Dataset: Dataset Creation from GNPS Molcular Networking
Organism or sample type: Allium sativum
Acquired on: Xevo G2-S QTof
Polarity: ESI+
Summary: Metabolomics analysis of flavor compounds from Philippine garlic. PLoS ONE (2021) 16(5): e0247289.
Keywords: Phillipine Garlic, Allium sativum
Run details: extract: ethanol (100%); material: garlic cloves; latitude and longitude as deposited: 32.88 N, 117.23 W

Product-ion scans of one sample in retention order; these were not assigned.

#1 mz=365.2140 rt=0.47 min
185.041[38]
186.044[2]
203.054[100]
204.058[6]

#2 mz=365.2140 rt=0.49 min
185.044[38]
186.047[3]
203.054[100]
204.052[5]

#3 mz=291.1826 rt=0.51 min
73.009[24]
84.044[50]
85.044[2]
99.027[5]
116.050[3]
120.082[31]
130.052[13]
131.050[2]
145.031[100]
146.033[6]
147.028[4]
162.056[9]
166.085[5]
172.860[3]
173.870[2]
186.089[3]
228.071[2]
232.102[2]

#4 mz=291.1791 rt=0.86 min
73.007[45]
74.003[3]
84.042[50]
120.079[4]
130.047[11]
145.031[100]
146.035[5]
147.028[4]
162.058[4]
228.068[2]

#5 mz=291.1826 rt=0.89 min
73.007[47]
74.003[4]
84.042[51]
85.046[2]
120.077[9]
130.049[11]
145.031[100]
146.035[5]
147.026[4]
162.058[5]

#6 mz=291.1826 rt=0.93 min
73.009[33]
74.005[3]
84.042[50]
85.046[2]
99.025[2]
120.079[22]
130.049[12]
145.031[100]
146.038[5]
147.026[4]
162.058[6]
166.085[4]
186.092[2]

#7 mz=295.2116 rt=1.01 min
84.042[17]
103.052[5]
120.079[100]
121.083[6]
130.049[3]
131.047[3]
166.085[15]
186.092[7]
232.096[4]
278.104[2]

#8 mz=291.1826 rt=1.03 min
73.007[13]
84.042[50]
99.025[8]
116.052[5]
120.079[25]
130.047[10]
145.031[100]
146.033[6]
147.028[3]
162.058[13]
166.085[5]
186.092[3]

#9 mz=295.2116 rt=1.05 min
84.042[16]
103.052[4]
120.079[100]
121.081[6]
130.047[3]
131.050[4]
166.085[14]
186.089[6]
232.092[4]
278.100[2]

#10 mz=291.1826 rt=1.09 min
73.009[11]
84.042[43]
99.025[8]
116.052[5]
120.079[10]
130.049[9]
145.031[100]
146.033[5]
147.026[3]
162.058[15]

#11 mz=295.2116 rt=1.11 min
84.042[16]
103.052[5]
120.079[100]
121.083[6]
130.049[3]
131.050[4]
166.085[18]
186.092[7]
232.092[4]
278.097[3]

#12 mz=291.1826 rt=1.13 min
73.009[9]
84.042[42]
99.025[9]
116.052[6]
120.079[10]
130.049[10]
145.031[100]
146.035[6]
147.026[3]
162.058[15]
166.085[2]
182.062[2]

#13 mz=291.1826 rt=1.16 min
73.007[10]
84.042[43]
99.025[8]
116.050[5]
120.079[13]
130.047[10]
145.031[100]
146.033[5]
147.028[3]
162.058[15]
166.085[2]
182.062[2]

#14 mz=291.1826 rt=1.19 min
73.007[11]
84.042[49]
85.044[2]
99.025[9]
116.052[6]
120.082[14]
130.047[11]
145.031[100]
146.033[6]
147.026[4]
162.058[15]
166.085[3]
182.067[2]

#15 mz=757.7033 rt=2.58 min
109.060[3]
115.073[5]
167.107[11]
253.195[15]
254.198[3]
255.210[2]
271.205[38]
272.213[6]
283.238[5]
284.254[3]
289.214[29]
290.221[5]
301.256[2]
379.291[3]
397.304[5]
398.308[2]
415.318[10]
416.332[3]
417.305[2]
433.327[41]
434.333[12]
451.266[10]
452.266[2]
577.372[3]
595.238[3]
595.378[100]
596.392[31]
597.386[7]
739.435[2]

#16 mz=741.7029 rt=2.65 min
85.027[3]
109.060[5]
115.073[11]
127.039[2]
145.046[4]
161.130[3]
167.107[16]
255.210[53]
256.211[9]
257.218[2]
273.223[30]
274.225[6]
285.259[5]
381.317[2]
399.325[5]
417.338[11]
418.342[3]
435.271[99]
436.275[24]
437.279[4]
579.384[100]
580.389[31]
581.390[6]

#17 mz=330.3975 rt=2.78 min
74.058[100]
86.056[6]
104.070[8]
130.087[5]
157.893[5]
201.884[6]
214.881[4]
226.252[34]
227.259[5]
232.822[5]
247.888[7]
249.834[15]
256.274[6]
264.270[16]
267.837[10]
268.265[5]
276.265[7]
290.859[7]
294.281[7]
312.291[84]
313.286[15]

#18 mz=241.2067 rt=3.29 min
95.047[7]
97.967[7]
109.062[6]
110.071[4]
123.041[7]
124.050[8]
125.020[3]
127.039[4]
138.066[9]
140.049[8]
141.053[7]
141.956[6]
151.074[4]
152.046[19]
153.047[3]
154.061[2]
155.032[21]
156.035[3]
165.054[9]
166.062[11]
167.033[7]
168.039[6]
169.051[20]
170.055[84]
171.065[11]
179.071[5]
183.065[100]
184.071[16]
197.079[19]
198.083[4]
211.093[4]
225.115[3]

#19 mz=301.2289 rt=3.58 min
83.082[19]
84.961[25]
91.053[67]
106.065[22]
117.961[28]
128.916[89]
131.001[35]
132.944[19]
145.102[22]
155.022[19]
157.888[60]
159.113[23]
160.023[27]
160.992[50]
169.887[17]
171.850[20]
172.857[33]
174.918[23]
199.037[20]
203.868[29]
212.239[100]
217.885[42]
218.906[69]
219.043[22]
219.900[55]
221.855[20]
222.868[21]
244.882[18]
245.081[32]
246.033[18]
247.019[23]
259.918[18]
261.044[66]
261.183[36]
262.149[53]
263.137[31]

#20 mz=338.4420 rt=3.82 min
67.053[17]
69.066[51]
71.083[14]
79.051[18]
81.068[63]
83.084[96]
85.099[18]
86.058[13]
93.069[33]
95.083[75]
97.100[100]
98.103[10]
100.074[33]
107.082[31]
109.099[53]
111.116[49]
114.090[38]
121.099[51]
123.116[28]
125.094[27]
128.104[23]
135.116[56]
137.132[11]
139.111[17]
142.121[12]
149.132[40]
153.125[10]
156.137[10]
163.146[21]
167.142[10]
177.165[13]
191.177[9]
303.304[56]
304.306[14]
321.313[59]
322.319[15]

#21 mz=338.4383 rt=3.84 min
67.051[15]
69.068[52]
71.083[20]
79.053[22]
81.068[64]
83.084[100]
84.085[13]
85.099[21]
86.056[14]
93.069[41]
95.083[79]
97.100[98]
100.074[38]
107.082[38]
109.099[51]
111.116[50]
114.088[39]
121.099[61]
123.118[28]
125.094[33]
128.106[30]
135.116[68]
137.130[19]
139.113[19]
142.121[18]
149.132[50]
153.128[14]
156.139[17]
163.146[29]
177.163[17]
226.224[13]
233.225[13]
303.304[64]
304.299[15]
321.313[80]
322.311[18]

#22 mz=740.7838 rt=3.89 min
599.498[100]
600.505[36]
601.498[6]

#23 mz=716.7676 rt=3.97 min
575.496[100]
576.498[30]
577.510[25]
578.508[5]

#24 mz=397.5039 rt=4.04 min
69.066[11]
79.053[11]
81.068[36]
83.082[16]
85.101[12]
91.053[10]
93.069[18]
95.083[47]
97.100[15]
105.068[15]
107.085[23]
109.099[48]
111.116[16]
119.084[25]
121.099[27]
123.113[20]
133.097[25]
135.113[59]
137.130[17]
145.100[11]
147.115[100]
148.117[14]
149.129[31]
161.132[94]
163.151[17]
175.148[35]
189.163[19]
201.161[12]
203.177[19]
215.181[24]
217.197[13]
229.194[13]
243.205[23]
257.218[16]
287.270[17]
315.299[12]

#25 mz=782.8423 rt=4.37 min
184.074[100]
185.077[3]

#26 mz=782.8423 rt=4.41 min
184.074[100]
185.074[3]

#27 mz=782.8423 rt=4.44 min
184.074[100]
185.077[3]

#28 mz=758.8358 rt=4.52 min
184.074[100]
185.074[3]

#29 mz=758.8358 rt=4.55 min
184.074[100]
185.074[3]

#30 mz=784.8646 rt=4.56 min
184.074[100]
185.074[4]

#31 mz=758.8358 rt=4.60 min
184.074[100]
185.074[3]

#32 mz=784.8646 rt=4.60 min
184.074[100]
185.077[6]

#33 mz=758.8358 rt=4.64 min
184.074[100]
185.077[4]

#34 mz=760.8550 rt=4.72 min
184.074[100]
185.077[4]

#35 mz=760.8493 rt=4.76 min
184.074[100]
185.077[4]

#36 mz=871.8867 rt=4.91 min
533.244[10]
592.267[14]
593.273[100]
594.280[32]
